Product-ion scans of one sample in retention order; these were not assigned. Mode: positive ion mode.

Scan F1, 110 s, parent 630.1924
15-100%: 293.0547	455.1079 | 0-15%: 311.0655	473.1172	630.1924

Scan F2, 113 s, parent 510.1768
15-100%: 202.9978	269.0448	287.0555	353.1023 | 0-15%: 184.9874	214.0386	221.0080	232.0495	252.0188	305.0645	318.0657	335.0928	336.0754	371.1126

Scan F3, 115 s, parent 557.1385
15-100%: 261.0287	275.0437	279.0396	291.0388	293.0547	305.0544	321.0490	377.0763	557.1396 | 0-15%: 243.0178	335.0645	351.0601	359.0659	381.0713

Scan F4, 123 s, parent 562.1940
15-100%: 309.0753	339.0875	363.0867	393.0982	405.0957	423.1086	441.1183	459.1308	562.1972 | 0-15%: 334.1691	334.2043	375.0880	400.1457	441.0617

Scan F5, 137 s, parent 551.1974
15-100%: 136.0620	152.0569	268.1043 | 0-15%: 112.0510	132.1021	284.0999

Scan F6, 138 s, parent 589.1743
15-100%: 174.0390	306.0811 | 0-15%: 110.8973	178.0074	334.1842	334.2388	427.9030

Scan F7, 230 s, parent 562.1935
15-100%: 309.0758	339.0866	363.0864	393.0971	405.0972	423.1078	441.1185	459.1289	562.1984 | 0-15%: 321.0770	349.1065	375.0869	377.1033	400.1457

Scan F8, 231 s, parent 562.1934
15-100%: 309.0760	339.0864	363.0865	393.0972	405.0971	423.1077	441.1184	459.1291 | 0-15%: 321.0769	335.0558	349.1070	375.0867	377.1023	562.1978

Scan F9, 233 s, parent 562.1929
15-100%: 309.0761	339.0868	363.0867	393.0973	405.0975	423.1082	441.1187	459.1294 | 0-15%: 321.0760	349.1072	369.0977	375.0874	377.1031	562.1973

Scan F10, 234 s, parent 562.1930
15-100%: 309.0759	339.0866	363.0865	393.0970	405.0974	423.1080	441.1185	459.1292 | 0-15%: 321.0756	335.0569	349.1068	375.0863	377.1011	562.1976

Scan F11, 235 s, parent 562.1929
15-100%: 309.0760	339.0868	363.0867	393.0972	405.0975	423.1079	441.1186	459.1291 | 0-15%: 321.0763	349.1074	375.0862	377.1021	387.0858	562.1951

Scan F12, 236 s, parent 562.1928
15-100%: 309.0760	339.0866	363.0864	393.0971	405.0975	423.1078	441.1185	459.1292 | 0-15%: 321.0763	335.0535	349.1057	375.0867	377.1029	387.0865

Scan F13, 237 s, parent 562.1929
15-100%: 309.0760	339.0867	363.0863	393.0972	405.0971	423.1078	441.1185	459.1291 | 0-15%: 321.0764	335.0559	349.1080	375.0868	377.1044	387.0872

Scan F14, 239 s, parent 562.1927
15-100%: 309.0760	339.0866	363.0865	393.0972	405.0974	423.1078	441.1186	459.1291 | 0-15%: 321.0765	349.1072	363.1321	375.0873	377.1045	387.0855

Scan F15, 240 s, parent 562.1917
15-100%: 309.0760	339.0868	363.0862	393.0969	405.0971	423.1078	441.1185	459.1291 | 0-15%: 321.0760	335.0555	349.1078	369.0971	375.0870	377.1023

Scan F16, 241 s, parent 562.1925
15-100%: 309.0760	339.0867	363.0866	393.0971	405.0973	423.1078	441.1185	459.1291 | 0-15%: 321.0758	349.1079	369.0981	375.0868	377.1027	381.0969

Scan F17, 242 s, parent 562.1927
15-100%: 309.0758	339.0866	363.0864	393.0969	405.0972	423.1078	441.1187	459.1292 | 0-15%: 321.0758	335.0558	349.1082	375.0873	377.1039	562.1959

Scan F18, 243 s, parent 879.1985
15-100%: 603.0923	609.1010	639.1126	645.1031	663.1155	669.1021	675.1140	687.1129	705.1273	711.1128	723.1301	729.1219	741.1407	753.1270

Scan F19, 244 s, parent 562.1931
15-100%: 309.0760	339.0866	363.0867	405.0972	423.1080	441.1187	459.1292 | 0-15%: 321.0764	335.0547	349.1064	375.0866	377.1027	393.0977	562.1989

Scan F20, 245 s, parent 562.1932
15-100%: 309.0760	339.0867	363.0865	393.0972	405.0974	423.1079	441.1186	459.1292 | 0-15%: 321.0762	335.0555	349.1068	369.0959	375.0869	377.1025

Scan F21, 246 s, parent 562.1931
15-100%: 309.0761	339.0868	363.0867	393.0973	405.0973	423.1079	441.1186	459.1292 | 0-15%: 321.0762	349.1069	369.0972	375.0866	377.1034	387.0866

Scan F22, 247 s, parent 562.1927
15-100%: 309.0759	339.0868	363.0867	393.0973	405.0971	423.1078	441.1187	459.1294 | 0-15%: 86.9632	133.1448	321.0778	349.1078	375.0868	387.0865

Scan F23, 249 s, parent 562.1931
15-100%: 309.0761	339.0868	363.0865	405.0974	423.1079	441.1186	459.1292 | 0-15%: 321.0761	335.0569	349.1081	375.0868	377.1013	387.0880	393.0973

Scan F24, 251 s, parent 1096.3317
15-100%: 352.1180	382.1285	406.1288	436.1399	448.1400	466.1500	484.1608	502.1714 | 0-15%: 121.0286	389.1027	430.1295	431.1134	449.1219	467.1351

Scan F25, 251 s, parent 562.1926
15-100%: 309.0762	339.0868	363.0872	405.0971	423.1082	441.1185	459.1295 | 0-15%: 276.9729	321.0757	347.9926	349.1068	375.0874	377.1038	393.0979

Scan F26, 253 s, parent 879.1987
15-100%: 603.0938	609.1046	621.1045	639.1144	645.1031	663.1157	669.1033	675.1112	687.1129	705.1235	711.1115	729.1229	741.1381	753.1249

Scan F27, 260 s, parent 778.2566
15-100%: 339.0870	363.0864	441.1189	459.1286	621.1843 | 0-15%: 297.0775	309.0759	309.3227	387.0869	393.0973	405.0966	423.1078	501.1369	519.2217

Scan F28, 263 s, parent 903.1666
15-100%: 369.0284	387.0389	399.0391	405.0507	411.0389	417.0498	429.0518	471.0616	489.0713	663.0821	783.1252 | 0-15%: 351.0208	435.0380	453.0490

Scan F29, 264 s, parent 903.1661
15-100%: 369.0284	381.0302	387.0392	399.0390	411.0390	417.0502	429.0522	471.0596	489.0702	663.0823	783.1222 | 0-15%: 351.0210	405.0500	453.0490

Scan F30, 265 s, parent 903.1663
15-100%: 369.0287	387.0389	399.0391	417.0507	429.0498	471.0596	489.0713	663.0822	783.1253 | 0-15%: 381.0277	405.0495	411.0401	453.0486	693.0909

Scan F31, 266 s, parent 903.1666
15-100%: 369.0283	387.0393	399.0400	405.0515	411.0390	417.0495	429.0493	471.0603	489.0713	663.0811	783.1227 | 0-15%: 351.0156	681.0964	693.0905

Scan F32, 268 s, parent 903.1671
15-100%: 351.0184	369.0284	387.0393	399.0387	405.0493	411.0407	417.0505	429.0509	471.0556	489.0724	663.0804	681.0911	783.1245 | 0-15%: 381.0271

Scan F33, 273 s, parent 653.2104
15-100%: 309.0762	339.0869	363.0866	393.0975	441.1191 | 0-15%: 297.0761	321.0753	375.0872	387.0878	405.0976	423.1079	442.1242	459.1296	621.1807

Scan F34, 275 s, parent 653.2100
15-100%: 309.0757	339.0868	363.0858	405.0984	441.1195 | 0-15%: 82.9629	144.8211	187.9438	393.1002	406.1045	423.1092	459.1274	560.8814

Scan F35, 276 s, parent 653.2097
15-100%: 309.0763	339.0867	363.0865	423.1086	441.1183 | 0-15%: 297.0755	321.0755	371.1133	375.0887	387.0845	393.0968	405.0970	459.1294	621.1807

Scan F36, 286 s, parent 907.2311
15-100%: 309.0759	325.0709	339.0865	355.0817	363.0864	379.0815	393.0969	405.0975	409.0923	421.0923	423.1080	439.1032	441.1190	457.1140

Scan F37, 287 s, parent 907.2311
15-100%: 309.0758	325.0708	339.0867	355.0818	363.0862	379.0817	393.0967	405.0965	409.0917	421.0921	423.1069	439.1035	441.1183	457.1136

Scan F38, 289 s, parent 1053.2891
15-100%: 309.0758	339.0866	363.0863	393.0971	405.0970	423.1079	441.1184	459.1294 | 0-15%: 313.0702	375.0864	387.0871	415.1033	433.1127	621.1827

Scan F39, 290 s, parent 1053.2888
15-100%: 309.0756	339.0866	363.0864	393.0968	405.0967	423.1072	441.1195	459.1297 | 0-15%: 297.0750	375.0870	387.0882	415.1006	433.1136	621.1800

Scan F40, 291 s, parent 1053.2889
15-100%: 309.0760	339.0866	363.0864	393.0972	405.0973	423.1078	441.1184	459.1289 | 0-15%: 337.0718	375.0873	387.0877	415.1046	433.1125	621.1798

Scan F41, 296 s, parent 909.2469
15-100%: 121.0286	309.0757	313.0714	323.0758	337.0717	339.0862	363.0864	393.0972	405.0993	415.1022	423.1071	433.1144	441.1189	459.1290

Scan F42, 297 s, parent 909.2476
15-100%: 309.0757	313.0714	323.0757	337.0700	339.0859	363.0861	381.0970	393.0962	405.0970	415.1023	423.1082	433.1150	441.1186	459.1291

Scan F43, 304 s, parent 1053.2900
15-100%: 309.0758	339.0867	363.0860	405.0971	423.1075	441.1186	459.1290 | 0-15%: 98.9405	254.8658	283.0613	313.0693	321.0754	375.0871	393.0958

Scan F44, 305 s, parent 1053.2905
15-100%: 309.0759	339.0862	423.1080	441.1190	459.1284 | 0-15%: 150.1431	239.9083	301.1825	363.0859	385.0571	393.0974	405.0964	474.7331	571.5789

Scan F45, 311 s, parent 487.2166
15-100%: 487.2131 | 0-15%: 57.9950	57.9983	65.0642	215.2335	268.8877	334.2916	334.3287	334.3789	337.1078	443.2301

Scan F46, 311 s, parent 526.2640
15-100%: 236.1623	526.2609 | 0-15%: 101.9760	238.2967	313.0896	334.3196	334.3549	334.3762	343.1370	346.2463	352.7097	385.1448	428.1892	441.2091

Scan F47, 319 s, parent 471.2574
15-100%: 333.0795	335.0950	471.2607 | 0-15%: 201.0376

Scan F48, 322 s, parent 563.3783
15-100%: 177.0885	207.0993	223.1304	253.1409	283.1519	334.3442 | 0-15%: 193.1203	299.1830	329.1936	334.3089	334.3983	382.3905	419.3065	435.9926

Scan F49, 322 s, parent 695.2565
15-100%: 309.0757	339.0866	363.0867	393.0981	441.1181 | 0-15%: 251.1133	297.0772	375.0862	387.0852	405.0973	423.1086	459.1279	501.1418	621.1805

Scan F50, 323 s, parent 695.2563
15-100%: 309.0758	339.0866	363.0864	393.0971	405.0971	441.1183 | 0-15%: 297.0758	321.0762	375.0846	387.0862	423.1082	459.1290	501.1401	621.1833

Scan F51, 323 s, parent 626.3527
15-100%: 626.3519 | 0-15%: 52.9055	86.0883	151.8449	190.0802	206.0986	235.0748	252.1572	512.2829	541.2979

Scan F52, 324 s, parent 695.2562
15-100%: 309.0760	339.0866	363.0863	393.0971	423.1078	441.1185 | 0-15%: 85.0290	297.0760	321.0753	375.0875	387.0873	405.0974	459.1289	621.1832

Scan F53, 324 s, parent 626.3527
15-100%: 626.3516 | 0-15%: 82.9216	252.1571	316.9989	334.2927	334.3303	334.3708	334.3898	396.4569	501.8940	512.2856

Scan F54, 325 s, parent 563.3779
15-100%: 177.0885	207.0991	223.1305	253.1409	283.1514	329.1920 | 0-15%: 139.0406	193.1199	292.9816	343.2545	369.2279

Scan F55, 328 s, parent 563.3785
15-100%: 177.0886	207.0991	223.1303	253.1407	283.1517	329.1945 | 0-15%: 59.0502	82.9063	193.1201	264.9831	334.3314	334.3694	369.2245

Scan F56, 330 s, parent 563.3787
15-100%: 177.0885	207.0992	223.1301	253.1411	283.1517	329.1935 | 0-15%: 131.1062	188.8538	193.1201	299.1821	334.3527	342.6762	369.2215	445.3821

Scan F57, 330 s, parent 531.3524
15-100%: 177.0884	223.1303	531.3514 | 0-15%: 61.0458	193.1199	207.0992	237.2007	253.1412	334.3639	351.2860	362.8953

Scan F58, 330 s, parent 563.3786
15-100%: 177.0885	207.0990	223.1308	253.1411	283.1525	329.1924 | 0-15%: 193.1199	299.1830	310.2111	334.3415	334.3796	338.8411	369.2225	505.5550

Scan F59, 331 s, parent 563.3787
15-100%: 177.0887	207.0993	223.1303	253.1410	283.1516 | 0-15%: 66.9103	82.9092	131.1068	193.1199	250.0086	251.1232	252.7746	329.1934	369.2272

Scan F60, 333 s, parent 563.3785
15-100%: 177.0885	207.0992	223.1304	253.1408	283.1512 | 0-15%: 131.1067	193.1200	198.9077	251.1280	297.1690	299.1844	329.1919	353.0625	369.2260

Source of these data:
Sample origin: Passiflora incarnata
Acquired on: Orbitrap Fusion
This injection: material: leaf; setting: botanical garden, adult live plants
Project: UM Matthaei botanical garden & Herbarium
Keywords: Plant peptides
Repository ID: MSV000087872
